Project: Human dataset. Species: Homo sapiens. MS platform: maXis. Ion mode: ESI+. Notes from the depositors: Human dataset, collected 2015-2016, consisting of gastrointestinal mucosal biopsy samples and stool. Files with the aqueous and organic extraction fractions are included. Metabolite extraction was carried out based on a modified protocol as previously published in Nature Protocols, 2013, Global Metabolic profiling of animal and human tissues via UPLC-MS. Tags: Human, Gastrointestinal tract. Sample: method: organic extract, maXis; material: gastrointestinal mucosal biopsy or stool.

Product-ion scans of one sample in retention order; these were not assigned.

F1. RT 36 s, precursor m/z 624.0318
624.031 2
622.028 100
558.015 4
541.006 1
540.004 11
477.987 5
475.991 3
455.985 2
415.971 2
413.975 2
393.969 3
351.957 1
331.952 2

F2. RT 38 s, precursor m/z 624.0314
624.032 2
622.028 100
558.014 4
541.006 2
540.005 11
477.988 4
475.991 3
455.986 3
415.970 2
413.974 2
393.970 3
351.958 1
331.953 2
289.942 1
125.991 1

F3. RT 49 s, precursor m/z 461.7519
445.244 11
444.300 11
444.242 40
432.209 10
393.226 11
339.193 13
302.145 14
298.137 31
278.151 9
278.009 10
276.157 15
270.144 9
267.199 9
258.143 13
242.112 32
240.133 19
219.139 13
210.982 10
197.167 10
185.089 31
173.125 12
173.090 44
171.074 9
170.105 14
169.097 100
157.095 29
155.081 25
153.064 9
152.055 18
143.109 9
141.102 44
136.065 11
130.080 14
129.103 14
125.993 10
113.065 10

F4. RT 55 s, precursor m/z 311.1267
307.115 11
300.105 19
299.105 76
295.107 14
283.133 13
283.099 18
282.094 12
281.093 23
280.091 20
256.088 15
252.897 11
234.065 21
217.053 14
216.053 82
207.107 12
206.100 14
206.073 23
204.033 15
198.093 58
198.044 100
188.059 61
186.020 30
176.973 12
172.106 11
170.047 59
168.006 24
160.059 17
159.061 57
152.037 47
150.051 15
137.923 12
136.075 16
120.078 14
115.091 13
114.093 49
96.080 12

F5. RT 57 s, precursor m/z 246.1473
242.010 4
221.996 4
206.069 13
201.004 4
199.115 18
189.061 6
188.059 39
186.011 3
175.121 4
171.052 6
170.048 57
167.045 4
165.114 4
160.080 35
159.101 5
154.087 4
154.030 3
153.042 5
152.079 8
152.038 27
151.075 100
150.025 8
142.100 3
142.069 34
139.997 3
136.118 3
136.073 87
133.064 21
132.098 4
124.006 5
116.065 3
115.093 5
114.090 11
112.086 3
107.043 5
97.086 3

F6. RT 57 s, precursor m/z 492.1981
398.122 5
397.123 37
380.122 9
379.114 46
304.142 14
303.138 69
302.051 37
301.143 22
286.130 9
286.001 6
285.128 45
284.131 9
284.040 42
283.997 22
283.131 44
268.080 4
266.128 5
266.033 15
265.984 13
265.121 39
244.162 5
230.116 5
208.064 50
201.099 5
191.054 8
190.089 5
190.053 100
188.062 9
186.017 5
173.047 11
172.044 85
170.049 15
158.087 4
152.041 7
136.059 4
130.084 5

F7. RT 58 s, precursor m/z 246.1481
240.131 4
210.060 3
206.072 9
199.114 15
195.149 3
192.181 4
192.054 3
188.129 3
188.059 34
186.022 3
184.869 3
177.109 3
174.042 4
172.046 3
171.051 4
170.048 60
161.088 3
160.080 19
160.050 3
159.006 3
152.080 6
152.038 28
151.074 100
150.022 7
146.116 3
142.071 23
136.072 57
133.063 8
132.112 3
130.069 4
114.091 11
103.056 4
99.948 4
98.026 3
96.081 6
94.067 4

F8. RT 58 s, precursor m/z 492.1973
398.128 7
397.124 32
381.123 8
380.115 13
379.173 8
379.113 51
307.131 7
304.142 8
303.138 71
303.060 7
302.050 53
301.141 33
299.105 6
286.130 12
285.127 100
284.039 59
283.996 25
283.132 65
281.095 8
266.127 13
266.030 25
265.987 15
265.123 25
263.993 7
227.149 6
208.064 65
191.058 16
190.055 81
189.060 7
188.060 15
173.048 10
172.044 92
170.050 24
152.054 10
129.104 6
127.087 6

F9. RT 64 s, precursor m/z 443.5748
396.048 9
346.124 11
336.019 9
329.105 11
328.102 24
327.096 19
304.106 10
303.104 8
301.106 48
300.107 100
299.103 76
286.953 12
285.090 18
284.094 11
283.096 58
282.096 33
281.092 36
268.941 13
253.086 8
235.028 9
233.030 30
232.028 28
228.070 8
216.015 9
215.104 10
215.020 19
214.015 56
204.029 9
189.038 14
188.035 31
187.108 24
172.047 11
171.028 16
170.025 41
168.004 9
142.016 21

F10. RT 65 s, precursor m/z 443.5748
381.014 5
377.036 5
329.103 9
328.100 16
327.098 6
320.957 5
306.110 8
303.102 10
302.108 7
301.108 36
300.106 100
299.104 68
285.088 19
284.101 7
283.095 28
282.098 45
281.094 19
251.056 9
234.033 6
233.031 13
232.027 27
216.019 6
215.019 9
214.016 29
205.037 6
190.057 7
189.037 10
188.034 15
187.107 12
186.018 6
183.149 6
171.030 6
170.026 18
152.039 5
142.014 6
129.102 6

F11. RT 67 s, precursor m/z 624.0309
624.033 2
622.029 100
558.014 4
541.006 2
540.005 13
478.986 1
477.988 5
475.992 3
455.985 3
415.972 2
413.975 2
393.970 3
351.958 1
331.953 2
291.938 1
289.942 1

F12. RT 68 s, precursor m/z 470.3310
470.330 20
404.015 8
393.969 9
374.018 8
359.173 8
357.245 16
344.329 8
331.948 16
315.077 12
313.940 15
299.103 17
282.881 9
268.162 8
263.986 9
247.049 8
245.164 30
244.165 100
232.027 25
230.029 10
226.152 9
224.040 11
220.009 9
214.017 24
206.027 22
202.870 12
194.026 8
193.044 11
188.019 22
184.004 10
174.114 10
170.027 9
169.096 10
147.115 58
130.082 11
129.099 23
102.056 8

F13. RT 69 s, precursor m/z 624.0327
624.033 3
622.029 100
558.014 4
541.004 2
540.004 16
477.987 6
475.993 4
457.982 1
455.986 3
415.970 3
413.975 3
393.970 4
351.960 1
331.953 3
289.943 2
287.946 1

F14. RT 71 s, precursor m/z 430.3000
430.304 11
337.203 6
319.070 26
318.075 19
317.217 11
317.069 66
316.079 10
315.074 6
299.103 11
292.100 8
289.150 9
271.150 6
260.197 12
242.187 7
241.005 7
240.007 13
239.010 6
223.995 25
223.002 9
221.996 100
221.001 6
220.045 6
220.003 7
205.983 12
203.985 32
202.036 7
182.128 6
165.145 6
156.082 9
148.134 7
147.115 22
136.074 7
133.999 6
130.085 13
129.104 11
112.052 5

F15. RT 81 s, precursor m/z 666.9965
657.499 6
626.875 4
623.138 5
623.024 15
622.026 100
619.199 5
602.029 10
599.762 5
562.072 5
559.948 4
558.059 5
558.023 7
553.275 6
541.088 5
540.081 6
540.000 16
538.009 5
518.022 5
510.184 5
502.518 5
484.655 5
476.004 5
471.685 5
459.334 5
425.508 6
417.899 5
395.979 5
386.180 5
374.246 5
371.099 5
331.954 8
289.953 5
261.061 4
213.081 5
152.057 5
143.083 5

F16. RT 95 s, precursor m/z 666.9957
636.983 6
623.080 7
623.030 24
622.118 6
622.025 100
602.018 16
597.282 6
551.495 6
548.777 5
540.991 6
540.004 25
519.999 7
513.936 6
491.453 6
477.979 6
466.193 5
457.980 8
438.301 5
428.214 6
426.854 8
413.021 6
393.982 6
374.954 6
353.960 7
333.944 6
326.055 5
313.205 6
311.179 6
295.217 6
291.940 6
268.067 5
169.099 6
153.069 6
152.060 10
135.856 5
105.985 6

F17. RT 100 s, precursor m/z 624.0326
624.031 2
622.029 100
558.015 4
541.007 2
540.005 12
477.988 5
475.994 3
455.986 3
415.971 2
413.976 2
393.970 3
353.955 1
351.958 1
331.953 2
289.943 2

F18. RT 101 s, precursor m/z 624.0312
624.031 2
622.029 100
558.014 4
541.008 1
540.005 12
477.987 6
475.993 3
457.982 1
455.986 3
415.972 2
413.976 2
393.969 3
351.959 2
331.952 2
289.942 1

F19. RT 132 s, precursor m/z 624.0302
624.031 3
622.029 100
558.014 5
541.009 2
540.005 12
477.988 5
475.992 3
455.986 3
415.972 2
413.976 2
393.969 3
351.960 1
331.953 2
289.942 1
269.936 1

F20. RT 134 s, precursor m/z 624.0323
624.031 2
622.029 100
558.014 4
541.006 2
540.005 11
477.988 6
475.991 3
455.986 3
415.970 2
413.976 2
393.970 3
351.959 2
331.953 2
289.943 1
269.936 1

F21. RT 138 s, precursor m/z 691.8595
641.360 25
640.370 45
622.027 19
606.820 20
606.316 35
605.815 49
602.017 16
597.323 20
571.270 18
553.264 16
473.279 28
472.273 100
470.229 20
403.193 19
399.184 32
381.176 28
375.224 17
326.167 25
307.141 16
299.138 20
298.140 31
276.150 20
271.143 26
270.144 17
258.142 31
252.134 23
244.126 16
240.135 19
173.094 23
170.101 19
169.132 28
169.096 79
145.096 40
141.101 49
130.085 17
129.100 16

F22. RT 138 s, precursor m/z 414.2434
369.250 5
348.692 5
315.194 9
299.164 10
282.137 9
281.154 7
272.155 11
254.145 11
242.143 6
231.147 5
230.144 35
225.119 6
215.134 8
212.134 14
208.091 8
197.125 5
188.107 9
187.103 68
186.083 14
171.109 10
169.130 5
169.058 7
168.072 18
166.082 7
158.090 9
143.115 17
141.062 9
140.079 5
131.115 14
130.103 5
130.047 9
129.099 100
129.062 5
120.078 5
112.084 5
110.068 8

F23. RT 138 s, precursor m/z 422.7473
398.277 43
357.217 86
340.192 33
339.208 44
329.222 47
313.228 16
313.191 24
298.170 15
256.172 19
245.163 17
244.160 100
239.145 20
228.178 34
227.150 17
226.151 21
215.135 25
213.119 16
211.150 85
201.117 22
197.122 26
196.138 16
187.139 32
185.090 21
173.124 22
171.110 18
169.129 36
159.071 15
156.075 16
147.109 58
136.072 32
130.082 35
129.098 86
120.077 25
112.085 23
104.051 18
97.075 15

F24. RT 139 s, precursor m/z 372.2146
294.156 24
288.197 17
277.132 24
271.170 26
268.153 17
268.128 18
254.152 19
244.087 44
229.148 17
227.084 21
226.077 25
225.168 16
215.132 37
214.113 39
207.114 17
201.086 16
199.064 17
197.092 21
189.083 20
187.104 16
186.119 59
185.162 19
183.108 16
175.113 44
173.125 39
158.088 36
157.054 20
156.108 36
141.097 26
136.074 18
130.090 20
129.098 81
127.081 16
120.078 36
110.068 100
102.052 22

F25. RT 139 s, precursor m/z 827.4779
827.479 100
739.437 11
738.449 9
642.386 15
641.381 15
588.334 9
528.286 8
513.287 20
495.274 16
486.311 11
413.250 12
412.244 40
401.206 8
385.242 10
384.254 16
383.243 12
382.244 9
367.227 11
315.194 39
299.164 83
282.144 7
273.150 9
272.153 8
258.147 7
242.144 42
231.147 13
230.143 48
228.138 10
213.134 7
212.136 10
187.104 27
186.119 10
171.109 17
168.069 11
156.068 9
129.098 19

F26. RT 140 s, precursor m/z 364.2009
331.201 21
300.138 29
287.092 21
284.109 58
271.163 16
256.114 34
226.105 23
218.137 53
201.111 28
200.132 21
199.094 21
187.061 44
185.115 20
175.110 19
173.119 35
172.097 28
169.123 16
159.068 25
158.083 19
157.125 47
157.089 25
155.073 97
147.105 29
145.056 17
143.110 21
141.059 31
138.057 24
136.068 44
130.081 25
129.095 100
129.057 17
127.081 49
120.074 64
110.064 23
102.049 23
86.092 20

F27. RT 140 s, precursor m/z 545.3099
545.312 100
528.282 24
437.166 12
433.233 14
432.233 32
415.209 16
372.197 12
253.149 17
244.112 18
229.143 12
229.106 21
228.121 14
225.158 46
215.125 23
201.111 25
200.125 21
199.097 18
197.115 23
187.134 32
187.098 16
187.059 12
185.117 14
185.079 13
183.142 13
175.109 23
173.122 14
171.102 17
169.126 15
157.098 17
156.069 13
136.065 14
129.095 34
120.075 16
115.080 12
110.065 19
102.050 20

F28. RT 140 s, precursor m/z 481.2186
418.195 22
268.120 23
244.153 30
241.064 28
233.108 23
231.085 26
229.140 25
229.106 28
217.092 26
216.080 25
213.075 43
203.111 22
203.091 23
201.112 58
197.118 36
189.075 33
186.076 26
175.080 26
171.067 27
169.123 24
167.074 44
159.068 24
157.088 27
157.052 24
156.069 23
155.071 29
154.043 26
152.047 25
147.103 26
136.068 69
130.098 25
130.079 30
129.095 100
120.074 37
115.080 32
110.065 23

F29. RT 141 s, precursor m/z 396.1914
357.167 6
352.149 5
295.149 5
252.097 7
235.110 6
229.108 4
215.126 12
211.129 5
201.113 7
197.118 8
188.137 7
187.134 100
186.114 4
185.098 6
183.136 5
183.103 6
182.071 8
175.107 12
173.119 11
173.081 4
169.122 7
165.046 10
157.102 5
156.068 5
155.073 5
143.111 8
142.115 16
137.071 6
136.069 15
129.094 16
129.057 5
126.051 5
120.073 19
116.065 4
110.065 7
101.064 11

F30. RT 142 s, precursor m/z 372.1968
358.156 17
341.134 13
297.134 13
289.187 14
288.181 20
272.114 45
271.155 48
260.177 32
244.074 47
229.137 21
226.065 38
216.082 14
215.124 39
214.105 30
201.108 17
200.061 13
199.056 26
186.110 75
183.108 16
181.048 23
175.106 100
173.115 20
169.084 54
158.081 39
157.123 16
156.102 32
143.108 15
141.092 41
140.071 12
130.092 13
129.093 95
116.061 18
115.077 15
112.078 25
110.062 24
102.047 20
